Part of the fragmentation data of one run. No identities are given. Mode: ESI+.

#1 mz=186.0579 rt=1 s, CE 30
mz,intensity
93.0574,1
106.0653,6
168.0479,2
186.0583,100

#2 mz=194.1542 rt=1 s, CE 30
mz,intensity
98.0601,1
104.0710,1
135.0442,5
194.1541,100

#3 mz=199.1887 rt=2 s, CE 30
mz,intensity
74.0966,1
80.9480,1
199.1890,100

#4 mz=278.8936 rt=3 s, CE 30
mz,intensity
80.9480,12
149.0235,100

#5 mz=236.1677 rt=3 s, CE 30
mz,intensity
95.0495,4
104.0708,100
133.1046,7
135.0837,4
141.0006,19
171.1206,17
219.0481,59
219.2460,5
236.1681,41

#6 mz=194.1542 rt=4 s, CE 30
mz,intensity
98.0601,1
104.0705,1
135.0441,4
194.1541,100

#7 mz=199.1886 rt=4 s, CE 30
mz,intensity
74.0966,2
199.1889,100

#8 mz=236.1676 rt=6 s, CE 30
mz,intensity
104.0708,100
133.1046,8
135.0835,13
141.0010,12
171.1205,20
216.2267,15
219.0480,75
236.1681,54

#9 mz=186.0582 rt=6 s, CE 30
mz,intensity
93.0574,1
106.0653,7
168.0478,2
186.0583,100

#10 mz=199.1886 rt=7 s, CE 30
mz,intensity
74.0965,2
80.9481,1
199.1889,100

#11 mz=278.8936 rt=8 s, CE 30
mz,intensity
80.9480,13
149.0235,100

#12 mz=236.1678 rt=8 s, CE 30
mz,intensity
104.0707,100
133.1046,12
135.0839,5
141.0004,20
171.1202,19
219.0480,62
236.1684,49

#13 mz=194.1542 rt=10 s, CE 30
mz,intensity
98.0600,1
104.0706,1
129.0732,1
135.0442,5
194.1541,100

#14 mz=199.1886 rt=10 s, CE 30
mz,intensity
74.0965,1
80.9480,1
199.1889,100

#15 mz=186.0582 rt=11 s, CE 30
mz,intensity
93.0573,1
106.0653,7
168.0476,2
186.0583,100

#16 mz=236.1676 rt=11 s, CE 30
mz,intensity
104.0707,100
133.1043,12
135.0835,7
141.0011,8
171.1199,24
219.0474,71
236.1678,52

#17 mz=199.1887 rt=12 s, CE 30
mz,intensity
74.0964,2
80.9479,1
82.9452,1
199.1890,100

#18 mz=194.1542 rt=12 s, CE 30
mz,intensity
98.0600,1
104.0706,1
135.0442,5
194.1541,100

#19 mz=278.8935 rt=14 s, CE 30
mz,intensity
80.9480,13
149.0236,100

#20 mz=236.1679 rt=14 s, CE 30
mz,intensity
104.0707,100
133.1042,13
141.0009,11
171.1206,18
219.0473,47
236.1680,41

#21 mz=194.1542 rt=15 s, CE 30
mz,intensity
98.0600,1
104.0708,1
135.0443,4
194.1541,100

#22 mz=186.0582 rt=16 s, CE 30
mz,intensity
93.0575,1
106.0653,6
168.0480,2
186.0584,100

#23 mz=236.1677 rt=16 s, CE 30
mz,intensity
104.0708,100
133.1047,13
141.0007,6
171.1202,20
219.0474,53
219.2749,4
236.1676,47

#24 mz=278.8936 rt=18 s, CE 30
mz,intensity
80.9480,13
149.0236,100

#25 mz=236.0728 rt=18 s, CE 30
mz,intensity
104.0708,100
133.1045,13
141.0003,6
171.1206,22
219.0477,54
236.0720,7

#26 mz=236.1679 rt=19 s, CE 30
mz,intensity
104.0708,100
133.1042,12
135.0840,6
141.0006,7
171.1202,18
219.0479,55
236.1680,47

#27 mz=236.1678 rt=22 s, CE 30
mz,intensity
104.0708,100
133.1046,14
135.0833,10
141.0012,4
171.1202,27
219.0481,30
236.1684,36

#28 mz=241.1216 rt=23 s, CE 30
mz,intensity
196.0641,100

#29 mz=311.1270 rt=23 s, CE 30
mz,intensity
70.0653,18
116.0708,100
196.0641,36

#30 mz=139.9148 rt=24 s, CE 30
mz,intensity
74.2823,97
101.2406,100
106.4041,95
112.5794,100
118.5480,93

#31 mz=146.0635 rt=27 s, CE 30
mz,intensity
82.0652,26
87.0263,13
98.0601,18
101.0421,23
146.0611,100

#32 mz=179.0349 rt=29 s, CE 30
mz,intensity
71.9904,14
72.9937,6
114.0374,37
115.0410,100
119.0528,5
120.0563,13
179.0389,5

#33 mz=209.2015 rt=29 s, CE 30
mz,intensity
127.1232,5
209.2014,100

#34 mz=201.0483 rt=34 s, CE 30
mz,intensity
201.0035,1
201.0483,100
201.0837,1
201.0921,1

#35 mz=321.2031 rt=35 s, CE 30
mz,intensity
88.0759,7
88.1122,100

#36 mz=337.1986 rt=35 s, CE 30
mz,intensity
293.1726,3
337.1985,100

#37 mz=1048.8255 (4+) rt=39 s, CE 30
mz,intensity
70.0653,75
72.0809,55
86.0965,64
120.0809,78
183.1494,58
211.1443,63
360.1221,52
866.3718,100
928.8739,47
1238.2040,46

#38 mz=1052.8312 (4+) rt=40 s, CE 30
mz,intensity
70.0654,79
86.0965,77
120.0808,85
183.1493,57
190.0536,82
211.1443,69
880.3892,100
928.8761,60
1238.2048,64
1392.7936,62

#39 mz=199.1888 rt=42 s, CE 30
mz,intensity
74.0965,1
83.0855,1
84.9598,1
143.0859,2
199.1889,100

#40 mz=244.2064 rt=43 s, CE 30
mz,intensity
244.1199,2
244.2063,100

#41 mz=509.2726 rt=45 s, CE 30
mz,intensity
213.0565,1
509.2724,100

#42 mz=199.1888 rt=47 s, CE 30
mz,intensity
74.0964,1
83.0856,1
84.9597,1
100.0757,1
199.1890,100

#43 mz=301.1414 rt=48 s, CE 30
mz,intensity
77.0153,1
80.9480,2
93.0565,1
145.1013,1
164.9202,1
173.1332,1
217.9033,1
301.1436,100

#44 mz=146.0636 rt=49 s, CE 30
mz,intensity
70.2540,88
76.7792,100
81.9276,89

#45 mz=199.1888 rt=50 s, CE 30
mz,intensity
74.0965,1
84.9598,1
100.0757,1
199.1890,100

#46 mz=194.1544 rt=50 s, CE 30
mz,intensity
98.0602,1
104.0708,2
135.0443,5
194.1542,100

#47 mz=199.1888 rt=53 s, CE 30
mz,intensity
74.0969,1
84.9597,1
199.1890,100

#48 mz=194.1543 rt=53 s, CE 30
mz,intensity
98.0602,1
104.0709,2
135.0444,4
194.1542,100

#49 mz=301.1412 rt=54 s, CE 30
mz,intensity
106.0649,1
153.0551,2
219.2493,2
270.9533,1
301.1436,100

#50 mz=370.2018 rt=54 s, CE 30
mz,intensity
70.2774,100
73.3108,74
80.9479,93
124.0864,96
131.6121,88
219.2384,100

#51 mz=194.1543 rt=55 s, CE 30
mz,intensity
98.0602,1
104.0705,1
135.0442,5
194.1542,100

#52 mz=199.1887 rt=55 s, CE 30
mz,intensity
74.0965,2
100.0757,1
199.1889,100

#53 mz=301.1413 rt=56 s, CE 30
mz,intensity
78.9949,1
106.0649,1
188.9644,1
219.2382,2
301.1434,100

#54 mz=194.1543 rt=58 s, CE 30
mz,intensity
98.0600,1
104.0705,2
135.0441,5
194.1541,100

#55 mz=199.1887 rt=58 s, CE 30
mz,intensity
74.0968,1
84.9596,1
100.0758,1
199.1889,100

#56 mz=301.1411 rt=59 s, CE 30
mz,intensity
115.1200,1
219.2479,2
301.1435,100

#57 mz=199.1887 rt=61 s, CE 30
mz,intensity
74.0965,2
199.1890,100

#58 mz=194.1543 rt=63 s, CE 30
mz,intensity
98.0601,1
104.0704,2
135.0442,5
194.1542,100

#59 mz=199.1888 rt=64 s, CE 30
mz,intensity
74.0965,1
199.1889,100

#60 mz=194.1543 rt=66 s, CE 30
mz,intensity
98.0603,1
104.0708,1
135.0443,4
194.1542,100

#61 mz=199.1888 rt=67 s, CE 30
mz,intensity
74.0966,2
199.1890,100

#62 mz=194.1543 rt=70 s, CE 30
mz,intensity
98.0604,2
104.0708,2
135.0444,5
138.0913,1
194.1542,100

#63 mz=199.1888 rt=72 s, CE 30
mz,intensity
74.0965,2
199.1890,100

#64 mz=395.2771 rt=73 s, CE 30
mz,intensity
395.2771,100

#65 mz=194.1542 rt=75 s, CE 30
mz,intensity
98.0600,1
104.0708,2
129.0729,1
135.0442,5
194.1541,100

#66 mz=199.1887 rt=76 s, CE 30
mz,intensity
74.0965,1
199.1890,100

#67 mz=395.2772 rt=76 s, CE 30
mz,intensity
212.6108,1
395.2771,100

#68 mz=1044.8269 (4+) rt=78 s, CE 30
mz,intensity
70.0653,68
86.0966,64
120.0810,75
183.1496,55
211.1443,60
360.1226,51
866.3720,100
923.5434,68
1230.2091,63
1384.7971,55

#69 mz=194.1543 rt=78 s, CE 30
mz,intensity
98.0600,1
104.0707,2
129.0730,1
135.0441,5
194.1542,100

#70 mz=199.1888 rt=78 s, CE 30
mz,intensity
74.0965,2
100.0757,1
199.1890,100

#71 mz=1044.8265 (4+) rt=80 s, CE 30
mz,intensity
70.0653,66
86.0966,61
120.0809,75
183.1493,51
211.1445,62
360.1228,51
866.3724,100
923.5427,69
1230.2062,66
1384.7942,58

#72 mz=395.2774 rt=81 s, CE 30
mz,intensity
212.5862,2
395.2772,100

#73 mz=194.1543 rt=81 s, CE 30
mz,intensity
98.0601,1
104.0710,2
129.0730,1
135.0443,5
194.1542,100

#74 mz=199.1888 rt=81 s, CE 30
mz,intensity
74.0967,1
80.9480,1
199.1889,100

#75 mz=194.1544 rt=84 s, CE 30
mz,intensity
98.0603,2
104.0705,1
135.0443,5
194.1542,100

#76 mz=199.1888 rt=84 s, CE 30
mz,intensity
74.0966,1
100.0755,1
199.1890,100

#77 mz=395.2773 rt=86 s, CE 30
mz,intensity
395.1588,1
395.2773,100

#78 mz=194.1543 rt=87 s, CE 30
mz,intensity
98.0601,1
104.0708,2
135.0443,5
194.1541,100

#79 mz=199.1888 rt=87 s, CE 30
mz,intensity
74.0966,2
80.9482,1
115.0757,2
199.1889,100

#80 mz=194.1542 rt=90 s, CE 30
mz,intensity
98.0601,2
104.0707,2
135.0442,5
194.1541,100

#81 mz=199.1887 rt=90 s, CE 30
mz,intensity
74.0964,1
100.0756,1
199.1889,100

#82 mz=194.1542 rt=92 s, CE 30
mz,intensity
98.0602,1
104.0707,2
135.0442,5
194.1542,100

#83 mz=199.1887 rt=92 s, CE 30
mz,intensity
74.0965,2
199.1889,100

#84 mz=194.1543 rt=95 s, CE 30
mz,intensity
98.0601,1
104.0708,2
135.0443,4
194.1541,100

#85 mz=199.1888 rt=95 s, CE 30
mz,intensity
74.0966,1
83.0855,1
111.1168,2
199.1890,100

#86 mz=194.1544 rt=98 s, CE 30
mz,intensity
98.0603,2
104.0706,2
129.0728,1
135.0445,4
194.1542,100

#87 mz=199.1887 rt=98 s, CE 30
mz,intensity
74.0967,1
199.1889,100

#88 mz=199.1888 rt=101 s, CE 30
mz,intensity
74.0967,2
100.0758,1
199.1890,100

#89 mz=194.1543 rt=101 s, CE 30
mz,intensity
98.0602,1
104.0707,2
135.0444,5
194.1542,100

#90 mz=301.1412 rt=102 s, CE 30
mz,intensity
106.0646,1
219.2041,1
235.8290,1
290.1979,1
301.1433,100

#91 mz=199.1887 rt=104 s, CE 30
mz,intensity
74.0965,1
199.1890,100

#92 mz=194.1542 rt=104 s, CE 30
mz,intensity
98.0602,1
104.0708,2
135.0442,5
194.1542,100

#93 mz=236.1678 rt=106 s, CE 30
mz,intensity
104.0707,100
133.1046,13
135.0838,4
141.0004,9
171.1199,22
219.0479,41
219.1869,5
236.1687,42

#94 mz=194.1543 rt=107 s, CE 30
mz,intensity
98.0600,1
104.0705,2
135.0442,4
194.1542,100

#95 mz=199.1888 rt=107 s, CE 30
mz,intensity
74.0965,1
80.9480,1
199.1890,100

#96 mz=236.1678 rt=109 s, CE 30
mz,intensity
104.0708,100
133.1047,13
141.0010,10
171.1198,17
219.0478,47
236.1677,46

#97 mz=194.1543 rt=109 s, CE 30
mz,intensity
98.0601,1
104.0707,2
129.0732,1
135.0442,4
194.1541,100

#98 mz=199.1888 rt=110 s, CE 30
mz,intensity
74.0965,2
199.1889,100

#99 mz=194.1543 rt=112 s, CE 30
mz,intensity
98.0600,1
104.0709,1
135.0442,4
194.1541,100

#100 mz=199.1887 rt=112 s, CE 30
mz,intensity
74.0965,1
100.0760,1
199.1889,100

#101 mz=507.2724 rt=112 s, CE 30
mz,intensity
359.1815,1
507.2721,100

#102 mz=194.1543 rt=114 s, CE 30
mz,intensity
98.0600,1
104.0707,2
135.0441,4
194.1542,100

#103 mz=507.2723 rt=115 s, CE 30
mz,intensity
359.1825,1
507.2722,100

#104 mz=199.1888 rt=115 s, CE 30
mz,intensity
74.0966,2
100.0757,1
199.1890,100

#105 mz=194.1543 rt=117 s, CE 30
mz,intensity
98.0602,1
104.0708,2
129.0731,1
135.0442,4
194.1542,100

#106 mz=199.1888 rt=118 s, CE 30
mz,intensity
74.0965,2
100.0757,1
199.1890,100

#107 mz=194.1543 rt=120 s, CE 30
mz,intensity
98.0600,1
104.0707,2
129.0733,1
135.0442,4
194.1542,100

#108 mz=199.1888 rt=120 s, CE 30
mz,intensity
74.0966,2
199.1889,100

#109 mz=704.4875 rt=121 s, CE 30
mz,intensity
86.0966,9
125.0000,4
184.0736,100
704.4899,9

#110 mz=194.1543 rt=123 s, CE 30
mz,intensity
98.0602,1
104.0707,2
129.0732,1
135.0442,4
194.1542,100

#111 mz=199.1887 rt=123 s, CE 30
mz,intensity
74.0967,2
199.1889,100

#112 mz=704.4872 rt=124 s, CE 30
mz,intensity
86.0965,8
184.0735,100
704.4877,9

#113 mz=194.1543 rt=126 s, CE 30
mz,intensity
98.0603,2
104.0706,2
135.0441,4
194.1541,100

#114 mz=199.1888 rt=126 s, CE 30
mz,intensity
74.0965,2
100.0757,1
199.1889,100

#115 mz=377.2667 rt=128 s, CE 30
mz,intensity
212.5777,2
377.2664,100

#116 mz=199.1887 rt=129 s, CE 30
mz,intensity
74.0964,1
199.1889,100

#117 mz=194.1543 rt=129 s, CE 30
mz,intensity
98.0605,2
104.0709,2
129.0729,1
135.0442,4
194.1542,100

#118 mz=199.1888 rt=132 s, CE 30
mz,intensity
74.0966,1
199.1889,100

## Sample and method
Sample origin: Arabidopsis thaliana
Instrument: Thermo Q Exactive HF hybrid Orbitrap
Material: plant tissue
Method: lipidomics, CSH C18, positive mode
Study: Arabidopsis Nit1 knockout metabolomics
